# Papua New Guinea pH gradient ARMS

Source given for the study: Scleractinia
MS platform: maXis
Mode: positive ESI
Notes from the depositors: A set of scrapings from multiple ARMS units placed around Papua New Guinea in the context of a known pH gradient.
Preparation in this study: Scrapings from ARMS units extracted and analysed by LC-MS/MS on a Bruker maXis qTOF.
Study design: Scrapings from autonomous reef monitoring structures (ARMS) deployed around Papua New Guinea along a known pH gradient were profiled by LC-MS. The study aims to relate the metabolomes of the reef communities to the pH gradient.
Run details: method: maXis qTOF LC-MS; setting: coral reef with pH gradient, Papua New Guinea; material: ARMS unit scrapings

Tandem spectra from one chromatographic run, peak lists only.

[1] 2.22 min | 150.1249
107.074 <14> 113.960 <7> 116.929 <16> 118.065 <14> 119.079 <20>
120.079 <18> 123.098 <5> 134.096 <55> 135.103 <100> 136.106 <17>
137.932 <18> 144.925 <10> 150.126 <18>

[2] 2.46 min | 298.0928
117.965 <12> 126.054 <12> 133.062 <10> 136.061 <100> 137.056 <12>
146.034 <9> 162.090 <11> 167.998 <12> 173.016 <9> 192.908 <8>
199.942 <9> 200.911 <12> 207.019 <9> 211.062 <9> 214.913 <13>
230.924 <10> 232.924 <10> 237.859 <10> 250.939 <12> 274.869 <10>
278.839 <12> 282.126 <8>

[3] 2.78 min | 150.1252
90.984 <8> 91.056 <8> 95.086 <10> 100.955 <11> 106.067 <10>
108.904 <7> 110.064 <10> 117.083 <9> 120.078 <19> 122.016 <4>
122.094 <14> 132.966 <7> 134.095 <100> 135.104 <79> 136.108 <12>
136.142 <6> 137.115 <8> 137.175 <9> 148.107 <3> 150.128 <30>

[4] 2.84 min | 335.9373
108.991 <8> 111.092 <8> 114.102 <10> 118.975 <9> 121.062 <8>
131.131 <10> 132.134 <10> 140.081 <9> 184.075 <8> 205.072 <8>
210.104 <10> 217.117 <11> 221.132 <9> 235.010 <9> 235.991 <8>
262.110 <9> 264.859 <11> 268.131 <8> 276.892 <16> 278.887 <9>
333.942 <55> 335.942 <100>

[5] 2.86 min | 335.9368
102.058 <29> 120.080 <27> 121.065 <29> 136.043 <38> 153.040 <28>
159.091 <28> 174.089 <100> 175.095 <82> 179.999 <29> 182.975 <29>
190.020 <40> 199.111 <30> 200.119 <30> 205.100 <37> 221.135 <28>
225.982 <54> 227.952 <32> 233.144 <31> 253.162 <28> 278.881 <37>
326.156 <28> 333.940 <41>

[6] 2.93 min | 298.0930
97.033 <15> 116.071 <14> 123.091 <13> 129.100 <15> 133.102 <14>
134.056 <13> 136.061 <100> 154.994 <15> 157.019 <14> 161.045 <14>
162.057 <15> 186.008 <15> 193.091 <19> 203.033 <16> 204.095 <16>
204.118 <14> 212.102 <17> 214.911 <15> 219.112 <18> 232.094 <18>
247.080 <13> 266.020 <15>

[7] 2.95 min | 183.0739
97.990 <15> 100.990 <12> 101.951 <100> 108.962 <12> 112.994 <15>
116.937 <13> 116.972 <18> 117.038 <18> 117.972 <13> 125.064 <25>
126.050 <20> 126.970 <18> 139.052 <17> 140.957 <18> 141.963 <15>
143.013 <13> 145.019 <15> 146.022 <17> 147.902 <12> 157.020 <14>
161.066 <20> 167.015 <15>

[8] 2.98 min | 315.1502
95.061 <19> 127.060 <24> 130.048 <100> 133.058 <22> 141.065 <21>
142.050 <20> 157.067 <20> 175.049 <19> 176.048 <21> 179.007 <22>
183.094 <19> 185.163 <23> 199.024 <20> 199.094 <22> 202.085 <19>
204.019 <22> 209.127 <24> 211.118 <20> 248.100 <22> 273.871 <19>
279.925 <21> 300.895 <19>

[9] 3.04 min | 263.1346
103.052 <16> 114.054 <9> 116.003 <9> 116.043 <10> 116.070 <10>
116.932 <12> 117.072 <10> 120.081 <100> 121.081 <11> 135.977 <9>
140.001 <10> 146.995 <10> 149.912 <8> 151.047 <10> 154.021 <9>
157.114 <11> 165.081 <8> 189.027 <9> 189.052 <11> 193.982 <8>
195.023 <9> 244.915 <9>

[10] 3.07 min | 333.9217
98.106 <4> 124.078 <4> 152.053 <4> 158.055 <4> 173.095 <4>
182.080 <4> 219.065 <5> 219.139 <4> 220.120 <4> 234.943 <4>
237.117 <4> 247.003 <4> 292.874 <4> 302.872 <3> 303.916 <3>
312.968 <4> 315.893 <5> 317.897 <4> 318.002 <3> 331.927 <31>
332.147 <3> 333.926 <100>

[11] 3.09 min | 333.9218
102.058 <22> 114.116 <23> 119.047 <24> 124.043 <25> 142.943 <23>
146.100 <24> 156.068 <23> 170.942 <20> 208.078 <26> 210.141 <22>
221.967 <36> 223.958 <36> 225.986 <25> 252.947 <21> 263.150 <29>
315.897 <25> 316.902 <22> 317.897 <100> 318.903 <37> 319.898 <23>
321.900 <22> 331.924 <67>

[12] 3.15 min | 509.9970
110.072 <94> 113.074 <79> 132.100 <78> 136.080 <78> 177.103 <100>
241.102 <82> 260.090 <95> 279.951 <86> 311.105 <87> 314.692 <77>
339.209 <75> 344.068 <83> 347.091 <82> 394.081 <83> 395.391 <87>
396.098 <94> 405.189 <86> 406.058 <75> 411.729 <87> 445.194 <82>
460.892 <84> 463.652 <94>

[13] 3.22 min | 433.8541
95.012 <15> 126.070 <13> 136.077 <13> 164.036 <12> 164.057 <13>
203.975 <13> 234.044 <12> 237.963 <16> 249.119 <13> 286.967 <13>
291.864 <22> 293.071 <15> 293.868 <13> 295.867 <29> 345.783 <15>
372.790 <51> 374.788 <100> 374.855 <14> 375.789 <13> 376.789 <30>
431.869 <27> 432.204 <13>

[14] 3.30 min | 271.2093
107.088 <17> 109.060 <17> 111.080 <25> 117.992 <27> 128.108 <37>
133.030 <16> 152.145 <78> 153.043 <18> 153.127 <46> 168.004 <17>
170.151 <100> 170.931 <15> 183.075 <20> 189.080 <16> 194.057 <15>
194.151 <63> 195.145 <16> 198.140 <16> 211.089 <16> 212.166 <40>
247.038 <19> 254.186 <16>

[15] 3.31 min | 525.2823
141.067 <14> 143.119 <17> 183.113 <15> 187.109 <16> 223.140 <15>
224.137 <21> 233.132 <15> 242.164 <17> 244.139 <18> 248.134 <18>
252.141 <17> 261.115 <14> 288.071 <17> 308.041 <17> 329.190 <17>
330.213 <15> 375.920 <21> 390.003 <14> 415.206 <17> 415.319 <15>
496.155 <16> 525.289 <100>

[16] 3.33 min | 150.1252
94.068 <4> 96.080 <7> 104.009 <3> 105.063 <9> 106.063 <7>
106.901 <6> 107.073 <16> 118.083 <5> 119.069 <8> 120.080 <25>
121.079 <5> 121.968 <5> 122.102 <9> 127.010 <5> 132.082 <6>
134.097 <42> 135.105 <100> 135.167 <3> 136.010 <8> 136.111 <20>
139.058 <7> 150.127 <24>

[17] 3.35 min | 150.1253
91.059 <8> 92.950 <5> 93.071 <6> 103.057 <5> 105.071 <6>
106.065 <10> 107.072 <6> 108.079 <5> 111.062 <6> 118.072 <4>
118.967 <4> 119.071 <5> 120.033 <6> 120.081 <6> 122.093 <5>
125.149 <4> 134.095 <42> 134.116 <8> 135.103 <100> 136.105 <21>
150.128 <11>

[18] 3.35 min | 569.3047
122.093 <50> 147.080 <49> 204.109 <60> 217.075 <51> 234.074 <50>
242.148 <100> 252.065 <58> 270.175 <66> 276.843 <57> 278.807 <49>
279.129 <57> 298.132 <48> 309.913 <53> 320.162 <72> 351.215 <51>
369.867 <59> 395.184 <49> 402.170 <53> 439.047 <50> 467.139 <63>
492.955 <56> 525.762 <48>

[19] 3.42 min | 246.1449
95.051 <14> 121.103 <12> 133.103 <17> 139.002 <15> 144.080 <16>
166.015 <12> 174.096 <17> 177.000 <14> 178.924 <13> 180.044 <16>
185.165 <13> 187.098 <17> 192.121 <13> 195.065 <16> 196.069 <15>
211.997 <12> 215.129 <15> 223.131 <15> 228.137 <48> 237.143 <100>
241.056 <15> 246.146 <51>

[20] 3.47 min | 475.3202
137.062 <19> 148.073 <24> 157.169 <19> 184.097 <18> 185.127 <23>
188.924 <21> 193.088 <23> 200.052 <19> 229.114 <29> 236.153 <19>
243.137 <20> 250.110 <20> 253.026 <21> 285.103 <19> 321.112 <21>
324.953 <23> 329.092 <18> 329.901 <20> 338.850 <20> 375.203 <18>
444.095 <26> 475.327 <100>

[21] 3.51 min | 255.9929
106.065 <10> 107.048 <11> 110.108 <9> 118.038 <10> 118.065 <10>
119.064 <9> 120.080 <10> 130.065 <10> 133.069 <10> 134.060 <24>
135.067 <100> 136.070 <10> 140.002 <9> 142.074 <9> 145.102 <9>
159.059 <11> 178.053 <10> 184.940 <9> 198.202 <9> 198.931 <10>
215.986 <22> 229.068 <9>

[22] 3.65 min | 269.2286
97.966 <16> 100.073 <18> 105.039 <18> 108.088 <19> 109.079 <15>
112.987 <17> 114.923 <16> 126.102 <100> 134.942 <16> 140.975 <15>
143.125 <17> 145.105 <16> 146.065 <18> 163.042 <15> 171.033 <19>
177.095 <22> 197.930 <18> 213.949 <20> 226.989 <17> 234.038 <16>
239.119 <17> 249.003 <16>

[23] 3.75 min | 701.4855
213.080 <40> 232.130 <31> 266.059 <32> 303.227 <35> 312.033 <30>
314.083 <27> 331.129 <31> 333.218 <33> 342.241 <32> 386.208 <32>
409.226 <34> 413.052 <32> 419.100 <27> 429.092 <33> 475.153 <32>
498.140 <29> 546.258 <28> 566.987 <28> 577.638 <29> 641.216 <30>
645.770 <30> 701.495 <100>

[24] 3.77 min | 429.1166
104.113 <10> 124.078 <10> 141.056 <11> 160.091 <9> 161.093 <10>
173.077 <9> 174.097 <10> 187.108 <26> 188.118 <100> 189.121 <41>
190.120 <9> 235.126 <9> 315.113 <10> 331.016 <10> 342.973 <10>
348.199 <15> 349.209 <10> 384.188 <9> 412.092 <9> 424.208 <9>
427.127 <41> 429.123 <56>

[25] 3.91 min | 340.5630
134.060 <47> 150.092 <51> 161.070 <52> 188.119 <100> 193.085 <50>
197.130 <50> 207.140 <59> 210.057 <49> 210.115 <70> 217.072 <74>
230.096 <60> 241.074 <57> 243.084 <51> 256.903 <49> 259.067 <50>
292.092 <92> 293.097 <52> 294.129 <50> 307.126 <55> 318.044 <46>
326.271 <62> 333.141 <53>

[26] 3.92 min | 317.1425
101.955 <17> 106.065 <21> 120.078 <19> 132.079 <20> 134.061 <43>
148.075 <100> 149.080 <25> 162.917 <17> 166.086 <19> 169.913 <23>
176.069 <17> 188.956 <19> 190.124 <17> 194.057 <24> 194.081 <63>
211.074 <19> 229.128 <18> 235.062 <18> 238.105 <21> 255.126 <17>
289.173 <17> 296.197 <17>

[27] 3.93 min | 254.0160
132.047 <23> 152.081 <24> 152.954 <27> 160.087 <35> 174.099 <40>
191.030 <24> 206.046 <51> 207.045 <91> 210.034 <23> 214.057 <23>
223.994 <58> 224.991 <31> 230.994 <26> 231.992 <55> 232.990 <34>
238.997 <58> 239.993 <27> 245.005 <63> 246.003 <38> 246.999 <33>
252.016 <23> 254.019 <100>

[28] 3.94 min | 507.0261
148.073 <4> 161.075 <4> 239.131 <5> 249.072 <4> 263.132 <4>
301.126 <5> 353.090 <5> 358.153 <4> 363.210 <4> 383.673 <5>
392.171 <5> 395.686 <5> 403.044 <5> 436.964 <4> 439.151 <4>
476.836 <5> 504.157 <4> 504.197 <4> 504.965 <4> 505.034 <37>
505.190 <5> 507.032 <100>

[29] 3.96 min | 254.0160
104.084 <19> 111.054 <20> 132.066 <19> 153.119 <19> 174.102 <20>
191.032 <37> 193.105 <20> 206.051 <20> 207.050 <35> 223.994 <20>
225.985 <18> 226.987 <28> 231.991 <53> 232.992 <32> 233.995 <21>
238.995 <33> 239.995 <42> 244.100 <20> 246.005 <51> 247.003 <19>
252.009 <34> 254.018 <100>

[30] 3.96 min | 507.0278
107.969 <19> 120.079 <20> 131.032 <18> 131.082 <22> 245.118 <17>
250.125 <24> 268.154 <20> 291.143 <21> 293.136 <21> 325.111 <18>
325.912 <24> 351.018 <18> 395.057 <22> 462.980 <19> 466.820 <19>
467.311 <19> 483.085 <26> 491.995 <17> 504.191 <17> 505.036 <58>
505.235 <20> 507.031 <100>
